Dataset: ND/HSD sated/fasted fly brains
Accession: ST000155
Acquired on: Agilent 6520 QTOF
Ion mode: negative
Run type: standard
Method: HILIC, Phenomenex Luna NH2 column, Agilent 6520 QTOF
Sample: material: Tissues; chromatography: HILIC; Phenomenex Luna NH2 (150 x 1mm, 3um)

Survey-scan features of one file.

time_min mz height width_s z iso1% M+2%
7.49 312.903 7.2e2 9 - - -
7.53 188.938 5.6e2 17 - - -
7.54 205.158 8.0e2 89 - - -
7.54 212.914 7.9e2 67 - - -
7.54 212.073 7.6e2 15 - - -
7.54 338.894 5.4e2 11 - - -
7.58 265.149 5.7e2 16 - - -
7.59 325.019 6.2e2 15 - - -
7.61 227.203 9.7e2 20 - - -
7.63 691.977 9.9e2 19 - - -
7.64 254.960 8.6e2 18 - - -
7.64 312.906 6.4e2 6 - - -
7.66 233.923 1.2e3 44 - - -
7.66 352.857 8.4e2 10 - - -
7.66 396.851 5.7e2 11 - - -
7.68 185.154 9.2e2 24 - - -
7.69 177.039 1.2e3 50 - - -
7.71 212.072 7.2e2 51 - - -
7.73 337.894 6.0e2 15 - - -
7.74 234.921 1.1e3 56 - - -
7.74 237.078 8.4e2 14 - - -
7.74 209.068 8.1e2 10 - - -
7.76 274.880 5.8e2 7 - - -
7.78 188.938 8.6e2 14 - - -
7.79 168.963 5.8e2 14 - - -
7.79 272.880 5.4e2 21 - - -
7.81 150.936 8.9e2 30 - - -
7.83 254.905 1.3e3 50 - - -
7.83 254.957 8.9e2 36 - - -
7.83 129.090 6.8e2 26 - - -
7.84 227.200 8.8e2 69 - - -
7.84 174.058 5.8e2 23 - - -
7.86 337.898 7.7e2 27 - - -
7.88 233.047 1.4e3 8 - - -
7.88 352.851 7.9e2 14 - - -
7.88 706.992 5.8e2 43 - - -
7.89 265.149 7.4e2 5 - - -
7.89 335.896 6.0e2 6 - - -
7.97 230.989 5.6e2 7 - - -
7.99 313.182 1.3e3 13 - - -
7.99 230.915 7.4e2 28 - - -
8.01 199.170 7.5e2 22 - - -
8.01 354.848 6.4e2 7 - - -
8.01 352.857 6.3e2 15 - - -
8.02 691.980 7.8e2 11 - - -
8.02 214.912 7.0e2 18 - - -
8.02 1031.982 6.1e2 41 - - -
8.02 388.813 6.0e2 29 - - -
8.02 150.939 5.9e2 11 - - -
8.04 358.878 8.1e2 49 - - -
8.04 271.166 7.2e2 13 - - -
8.04 230.982 6.0e2 10 - - -
8.06 177.038 9.4e2 13 - - -
8.06 168.965 6.1e2 13 - - -
8.11 137.935 5.7e2 24 - - -
8.12 241.218 5.8e2 10 - - -
8.12 173.074 5.7e2 11 - - -
8.14 310.899 9.4e2 69 - - -
8.14 152.935 9.2e2 18 - - -
8.14 121.031 7.0e2 6 - - -
8.14 138.019 5.7e2 16 - - -
8.14 259.921 5.3e2 28 - - -
8.16 253.017 6.6e2 16 - - -
8.17 312.906 6.6e2 7 - - -
8.21 209.932 6.3e2 52 - - -
8.21 354.855 6.1e2 26 - - -
8.21 807.990 5.9e2 75 - - -
8.22 337.899 7.9e2 12 - - -
8.22 256.236 6.9e2 11 - - -
8.24 261.055 7.6e2 27 - - -
8.24 150.935 7.0e2 13 - - -
8.24 294.891 6.3e2 7 - - -
8.26 352.852 7.3e2 18 - - -
8.26 173.077 5.8e2 14 - - -
8.26 380.895 5.4e2 32 - - -
8.27 997.021 1.1e3 9 - - -
8.27 285.046 1.0e3 47 - - -
8.27 150.937 8.1e2 37 - - -
8.32 158.947 5.9e2 12 - - -
8.34 193.054 1.3e3 44 - - -
8.34 130.991 6.1e2 49 - - -
8.34 396.855 5.3e2 9 - - -
8.36 152.932 7.7e2 11 - - -
8.36 216.918 7.3e2 4 - - -
8.36 209.067 6.8e2 8 - - -
8.36 706.995 6.0e2 31 - - -
8.37 121.029 9.1e2 27 - - -
8.37 285.043 8.9e2 9 - - -
8.37 205.158 6.8e2 39 - - -
8.37 265.148 6.5e2 30 - - -
8.37 354.851 6.1e2 19 - - -
8.37 325.025 5.7e2 7 - - -
8.37 256.232 5.4e2 10 - - -
8.39 234.921 1.2e3 20 - - -
8.39 388.811 5.6e2 19 - - -
8.41 124.991 9.1e2 7 - - -
8.42 312.903 7.9e2 17 - - -
8.44 212.911 8.8e2 6 - - -
8.44 727.994 5.7e2 12 - - -
8.47 177.040 1.0e3 14 - - -
8.47 199.167 8.5e2 7 - - -
8.49 968.001 1.4e3 20 - - -
8.49 285.048 1.1e3 10 - - -
8.49 261.059 8.8e2 26 - - -
8.54 126.903 7.6e2 10 - - -
8.54 337.897 7.4e2 50 - - -
8.56 325.016 7.4e2 9 - - -
8.56 352.859 6.5e2 8 - - -
8.56 338.894 5.8e2 49 - - -
8.56 271.084 5.5e2 26 - - -
8.56 1042.042 5.5e2 34 - - -
8.61 268.155 1.1e3 14 - - -
8.61 212.915 1.0e3 9 - - -
8.61 358.878 7.8e2 61 - - -
8.61 315.253 6.5e2 16 - - -
8.61 284.267 6.0e2 10 - - -
8.62 199.172 7.2e2 9 - - -
8.64 253.020 8.6e2 16 - - -
8.64 272.880 6.6e2 21 - - -
8.66 261.058 8.3e2 28 - - -
8.66 239.095 7.5e2 15 - - -
8.66 352.853 6.6e2 11 - - -
8.66 330.909 5.6e2 15 - - -
8.67 435.083 8.9e2 16 - - -
8.67 256.237 6.9e2 19 - - -
8.67 158.947 5.3e2 7 - - -
8.69 152.934 7.3e2 22 - - -
8.69 198.955 6.1e2 9 - - -
8.69 129.091 5.9e2 30 - - -
8.71 968.002 1.3e3 26 - - -
8.71 310.902 8.7e2 16 - - -
8.71 958.976 8.4e2 62 - - -
8.71 280.985 8.0e2 44 - - -
8.71 417.070 7.2e2 12 - - -
8.71 1031.969 6.3e2 16 - - -
8.72 254.906 1.0e3 22 - - -
8.72 388.813 6.3e2 11 - - -
8.72 196.932 5.5e2 19 - - -
8.74 271.086 7.3e2 14 - - -
8.76 254.956 1.1e3 41 - - -
8.76 188.939 1.0e3 31 - - -
8.76 230.917 6.7e2 21 - - -
8.77 285.046 9.1e2 15 - - -
8.77 287.911 6.1e2 52 - - -
8.79 209.072 7.5e2 7 - - -
8.81 177.040 1.3e3 71 - - -
8.81 150.935 1.1e3 16 - - -
8.81 133.992 9.6e2 7 - - -
8.81 180.990 6.8e2 32 - - -
8.81 174.059 6.3e2 18 - - -
8.81 265.150 6.1e2 6 - - -
8.82 186.971 9.7e2 32 - - -
8.82 335.896 6.5e2 11 - - -
8.82 257.923 6.3e2 19 - - -
8.82 605.998 5.8e2 37 - - -
8.82 274.880 5.6e2 66 - - -
8.84 335.901 7.4e2 51 - - -
8.87 214.911 8.3e2 15 - - -
8.87 212.072 6.2e2 14 - - -
8.87 338.897 5.8e2 18 - - -
8.89 158.124 6.9e2 10 - - -
8.89 198.955 5.5e2 6 - - -
8.91 212.912 8.9e2 21 - - -
8.91 196.901 6.9e2 10 - - -
8.91 352.858 6.3e2 9 - - -
8.91 337.899 5.8e2 22 - - -
8.91 216.918 5.6e2 25 - - -
8.91 396.859 5.4e2 7 - - -
8.91 364.890 5.4e2 23 - - -
8.92 227.202 7.6e2 25 - - -
8.92 380.893 6.1e2 10 - - -
8.94 227.198 6.3e2 9 - - -
8.94 706.998 6.3e2 19 - - -
8.94 265.147 5.7e2 8 - - -
8.96 119.976 8.2e2 90 - - -
8.97 188.936 1.1e3 6 - - -
8.97 253.020 7.2e2 24 - - -
8.97 137.936 5.9e2 16 - - -
9.01 234.923 9.0e2 12 - - -
9.02 129.090 1.0e3 17 - - -
9.02 188.984 8.6e2 10 - - -
9.02 257.927 6.1e2 15 - - -
9.02 205.162 5.8e2 14 - - -
9.02 386.818 5.4e2 16 - - -
9.04 254.905 1.4e3 20 - - -
9.07 61.989 9.4e2 16 - - -
9.07 285.046 9.1e2 22 - - -
9.07 313.926 8.7e2 14 - - -
9.07 256.236 5.9e2 16 - - -
9.11 388.813 5.4e2 18 - - -
9.12 270.207 7.5e2 6 - - -
9.12 354.850 6.9e2 11 - - -
9.12 212.072 5.6e2 6 - - -
9.12 294.895 5.4e2 8 - - -
9.12 314.926 5.4e2 6 - - -
9.16 150.937 8.5e2 59 - - -
9.16 212.910 6.0e2 9 - - -
9.17 807.990 6.3e2 86 - - -
9.17 230.984 5.5e2 5 - - -
9.17 158.126 5.3e2 20 - - -
